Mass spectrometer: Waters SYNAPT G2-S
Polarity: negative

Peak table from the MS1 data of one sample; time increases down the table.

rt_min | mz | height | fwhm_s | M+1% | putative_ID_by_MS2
3.28 | 249.076 | 5.1e3 | 17 | - |
3.28 | 297.043 | 4.7e3 | 33 | - |
3.28 | 445.170 | 2.5e3 | 28 | - |
3.28 | 175.040 | 1.9e3 | 20 | - |
3.36 | 363.165 | 1.2e5 | 15 | 15 |
3.36 | 439.159 | 3.1e4 | 12 | 22 |
3.36 | 236.092 | 9.7e3 | 32 | - |
3.36 | 441.172 | 3.2e3 | 24 | - |
3.36 | 259.027 | 2.6e3 | 28 | - |
3.36 | 507.146 | 2.2e3 | 20 | - |
3.42 | 149.060 | 1.8e4 | 17 | - |
3.42 | 459.149 | 1.1e4 | 25 | - |
3.42 | 481.130 | 4.7e3 | 25 | - |
3.42 | 449.201 | 3.4e3 | 17 | 25 |
3.42 | 383.170 | 2.9e3 | 25 | - |
3.42 | 217.048 | 2.6e3 | 20 | - |
3.47 | 245.048 | 3.1e4 | 20 | - | C10H13O5S-
3.47 | 361.149 | 2.0e4 | 15 | 17 |
3.47 | 399.164 | 6.8e3 | 15 | - |
3.47 | 383.131 | 6.6e3 | 15 | 22 |
3.47 | 349.091 | 3.9e3 | 15 | - |
3.47 | 303.107 | 3.5e3 | 24 | - |
3.47 | 271.061 | 1.9e3 | 15 | - |
3.47 | 371.094 | 1.9e3 | 24 | - |
3.47 | 253.107 | 1.9e3 | 28 | - |
3.55 | 197.081 | 5.3e4 | 20 | - | C10H13O4-
3.55 | 219.063 | 3.3e4 | 17 | - |
3.55 | 153.092 | 1.5e4 | 17 | - |
3.55 | 165.055 | 1.3e4 | 17 | - |
3.55 | 347.170 | 5.7e3 | 28 | - |
3.55 | 425.180 | 3.2e3 | 17 | - |
3.55 | 287.050 | 2.6e3 | 20 | - |
3.55 | 385.185 | 2.3e3 | 25 | - |
3.55 | 135.045 | 2.3e3 | 12 | - |
3.55 | 445.181 | 2.3e3 | 35 | - |
3.55 | 385.149 | 2.0e3 | 35 | - |
3.55 | 185.082 | 1.9e3 | 17 | - |
3.61 | 269.149 | 7.7e3 | 28 | - |
3.61 | 174.956 | 2.9e3 | 70 | - |
3.69 | 203.071 | 1.8e4 | 25 | - | C12H11O3-
3.69 | 243.122 | 9.1e3 | 17 | - |
3.69 | 387.201 | 6.5e3 | 17 | - |
3.69 | 273.006 | 5.8e3 | 17 | - |
3.69 | 431.094 | 4.7e3 | 17 | 22 |
3.69 | 207.063 | 4.6e3 | 21 | - |
3.69 | 265.105 | 3.1e3 | 20 | - |
3.69 | 313.092 | 2.5e3 | 28 | - |
3.75 | 409.112 | 8.8e3 | 20 | 23 |
3.75 | 413.142 | 6.5e3 | 17 | 26 |
3.75 | 343.138 | 4.3e3 | 17 | 17 |
3.75 | 367.102 | 2.7e3 | 13 | - |
3.75 | 435.124 | 2.3e3 | 44 | - |
3.83 | 397.148 | 1.3e6 | 12 | 17 | C19H25O9-
3.83 | 817.284 | 1.9e5 | 12 | 38 |
3.83 | 175.024 | 1.1e5 | 15 | 5 |
3.83 | 465.135 | 8.2e4 | 15 | 20 | C20H26NaO11-
3.83 | 795.302 | 7.5e4 | 12 | - | C38H51O18-
3.83 | 113.024 | 4.5e4 | 15 | 7 |
3.83 | 459.148 | 2.4e4 | 12 | - |
3.83 | 450.059 | 8.4e3 | 15 | 34 |
3.83 | 481.130 | 6.8e3 | 24 | - |
3.83 | 831.262 | 6.1e3 | 12 | - |
3.83 | 833.259 | 5.5e3 | 12 | 49 |
3.83 | 221.118 | 5.3e3 | 20 | - |
3.83 | 133.014 | 4.1e3 | 17 | - |
3.83 | 131.035 | 3.6e3 | 15 | - |
3.83 | 809.281 | 3.3e3 | 15 | - |
3.83 | 517.099 | 3.2e3 | 20 | - |
3.83 | 283.117 | 2.9e3 | 15 | - |
3.83 | 177.128 | 2.5e3 | 20 | - |
3.83 | 447.221 | 2.2e3 | 35 | 24 |
3.83 | 379.138 | 2.2e3 | 12 | - |
3.89 | 293.101 | 4.4e3 | 12 | - |
3.89 | 453.138 | 2.8e3 | 20 | - |
3.89 | 455.106 | 2.2e3 | 48 | - |
3.95 | 359.133 | 1.2e4 | 15 | - |
3.95 | 183.102 | 5.8e3 | 15 | - |
3.95 | 197.081 | 5.6e3 | 15 | - |
3.95 | 273.073 | 4.6e3 | 32 | - |
3.95 | 429.174 | 4.6e3 | 15 | - |
3.95 | 400.167 | 3.3e3 | 17 | - |
3.95 | 457.134 | 3.0e3 | 15 | - |
3.95 | 191.071 | 2.8e3 | 24 | - |
3.95 | 427.120 | 2.6e3 | 15 | - |
4.03 | 217.017 | 5.0e4 | 13 | 9 | C8H9O5S-
4.03 | 257.079 | 7.8e3 | 32 | - |
4.03 | 273.042 | 6.7e3 | 12 | - |
4.03 | 137.060 | 4.7e3 | 13 | - |
4.03 | 249.113 | 3.1e3 | 20 | - |
4.08 | 533.123 | 1.2e4 | 17 | 23 |
4.08 | 419.131 | 4.4e3 | 28 | - |
4.08 | 601.108 | 3.8e3 | 21 | 33 |
4.08 | 383.169 | 2.7e3 | 32 | - |
4.08 | 481.105 | 2.5e3 | 12 | - |
4.08 | 341.032 | 2.3e3 | 17 | - |
4.16 | 397.148 | 8.3e5 | 17 | 16 | C19H25O9-
4.16 | 817.285 | 1.4e5 | 12 | 35 |
4.16 | 193.035 | 1.0e5 | 12 | 7 |
4.16 | 796.306 | 6.0e4 | 12 | 26 |
4.16 | 831.264 | 3.0e4 | 13 | 37 |
4.16 | 221.118 | 2.1e4 | 17 | 14 |
4.16 | 809.281 | 1.7e4 | 13 | 37 |
4.16 | 177.128 | 7.8e3 | 20 | - |
4.16 | 409.111 | 7.7e3 | 17 | - |
4.16 | 848.214 | 7.7e3 | 28 | - |
4.16 | 496.065 | 7.3e3 | 20 | - |
4.16 | 497.071 | 6.4e3 | 17 | 26 |
4.16 | 431.094 | 3.4e3 | 20 | - |
4.16 | 265.106 | 2.9e3 | 21 | - |
4.16 | 103.003 | 2.4e3 | 17 | - |
4.16 | 830.251 | 2.4e3 | 32 | - |
4.16 | 527.104 | 1.9e3 | 24 | 27 |
4.22 | 187.097 | 4.6e4 | 12 | - |
4.22 | 209.079 | 1.5e4 | 20 | - | C9H14NaO4-
4.22 | 607.233 | 5.7e3 | 25 | - |
4.22 | 447.185 | 3.5e3 | 24 | - |
4.22 | 235.097 | 3.4e3 | 20 | - |
4.22 | 241.107 | 1.8e3 | 37 | - |
4.30 | 411.128 | 2.0e6 | 15 | 17 | C19H23O10-
4.30 | 433.110 | 2.0e5 | 15 | 18 | C19H22NaO10-
4.30 | 845.244 | 1.6e5 | 15 | 35 |
4.30 | 823.262 | 3.0e4 | 15 | - |
4.30 | 485.165 | 1.8e4 | 12 | - |
4.30 | 292.118 | 1.7e4 | 20 | - |
4.30 | 501.097 | 9.5e3 | 15 | 19 |
4.30 | 259.028 | 8.8e3 | 12 | - |
4.30 | 511.052 | 7.4e3 | 28 | 31 |
4.30 | 464.039 | 7.4e3 | 15 | 38 |
4.30 | 471.185 | 6.8e3 | 15 | - |
4.30 | 449.084 | 4.6e3 | 15 | 23 |
4.30 | 271.095 | 4.4e3 | 15 | - |
4.30 | 191.107 | 3.7e3 | 20 | - |
4.30 | 133.014 | 3.2e3 | 15 | - |
4.30 | 393.117 | 2.8e3 | 15 | - |
4.30 | 495.080 | 2.4e3 | 15 | - |
4.30 | 509.097 | 2.2e3 | 24 | - |
4.30 | 449.201 | 2.0e3 | 37 | - |
4.36 | 329.106 | 1.3e4 | 12 | - |
4.36 | 396.110 | 2.9e3 | 17 | 28 |
4.36 | 507.206 | 2.7e3 | 15 | - |
4.36 | 481.242 | 2.7e3 | 20 | - |
4.36 | 445.188 | 2.0e3 | 15 | - |
4.42 | 219.064 | 1.9e3 | 24 | - |
4.50 | 269.150 | 8.0e5 | 13 | 12 | C13H21N2O4-
4.50 | 337.137 | 2.9e4 | 20 | - | C14H22N2NaO6-
4.50 | 145.062 | 1.5e4 | 17 | - |
4.50 | 409.112 | 9.5e3 | 17 | - |
4.50 | 361.149 | 5.3e3 | 20 | - |
4.50 | 725.247 | 3.5e3 | 25 | - |
4.50 | 389.143 | 2.6e3 | 20 | 27 |
4.56 | 345.154 | 2.4e6 | 13 | 14 | C16H25O8-
4.56 | 713.297 | 1.2e5 | 24 | 32 |
4.56 | 405.175 | 7.7e4 | 12 | - |
4.56 | 779.271 | 6.4e4 | 21 | 35 |
4.56 | 757.289 | 2.5e4 | 24 | 38 |
4.56 | 485.165 | 1.9e4 | 12 | - |
4.56 | 801.252 | 1.5e4 | 24 | - |
4.56 | 445.079 | 1.1e4 | 20 | - |
4.56 | 765.291 | 6.0e3 | 17 | - |
4.56 | 327.144 | 3.1e3 | 20 | - |
4.56 | 285.134 | 2.6e3 | 25 | - |
4.64 | 411.128 | 7.5e5 | 12 | 17 | C19H23O10-
4.64 | 175.025 | 1.9e5 | 12 | 5 |
4.64 | 397.149 | 1.0e5 | 17 | - | C19H25O9-
4.64 | 845.244 | 8.8e4 | 12 | 38 |
4.64 | 113.024 | 4.3e4 | 12 | - |
4.64 | 823.262 | 3.7e4 | 12 | 36 | C38H47O20-
4.64 | 193.035 | 2.0e4 | 12 | - |
4.64 | 831.264 | 1.6e4 | 12 | 37 |
4.64 | 465.136 | 1.4e4 | 17 | - |
4.64 | 235.097 | 1.2e4 | 12 | - |
4.64 | 257.079 | 1.2e4 | 17 | 14 |
4.64 | 809.282 | 8.6e3 | 12 | - |
4.64 | 191.107 | 8.2e3 | 12 | 14 |
4.64 | 511.053 | 7.2e3 | 12 | 33 |
4.64 | 201.022 | 6.5e3 | 21 | - |
4.64 | 510.045 | 6.3e3 | 17 | - |
4.64 | 221.118 | 4.1e3 | 17 | - |
4.64 | 495.080 | 3.3e3 | 17 | - |
4.64 | 848.248 | 3.2e3 | 20 | - |
4.64 | 189.092 | 3.0e3 | 21 | - |
4.64 | 231.033 | 2.8e3 | 12 | - |
4.64 | 103.004 | 2.5e3 | 12 | - |
4.64 | 531.077 | 2.3e3 | 17 | - |
4.64 | 560.026 | 2.1e3 | 21 | - |
4.64 | 533.033 | 2.1e3 | 17 | 31 |
4.70 | 501.097 | 1.0e4 | 17 | - |
4.70 | 427.157 | 5.4e3 | 25 | - |
4.70 | 217.018 | 5.2e3 | 12 | - |
4.70 | 383.153 | 4.9e3 | 25 | - |
4.70 | 569.084 | 3.8e3 | 20 | - |
4.70 | 385.147 | 3.6e3 | 28 | 19 |
4.77 | 319.191 | 4.7e4 | 20 | - |
4.77 | 383.170 | 3.9e3 | 24 | - |
4.77 | 267.123 | 3.5e3 | 23 | - |
4.77 | 363.165 | 2.4e3 | 20 | - |
4.77 | 269.139 | 2.3e3 | 15 | - |
4.77 | 201.113 | 2.0e3 | 24 | - |
4.83 | 345.155 | 1.1e6 | 16 | 14 |
4.83 | 413.141 | 8.4e4 | 28 | 17 |
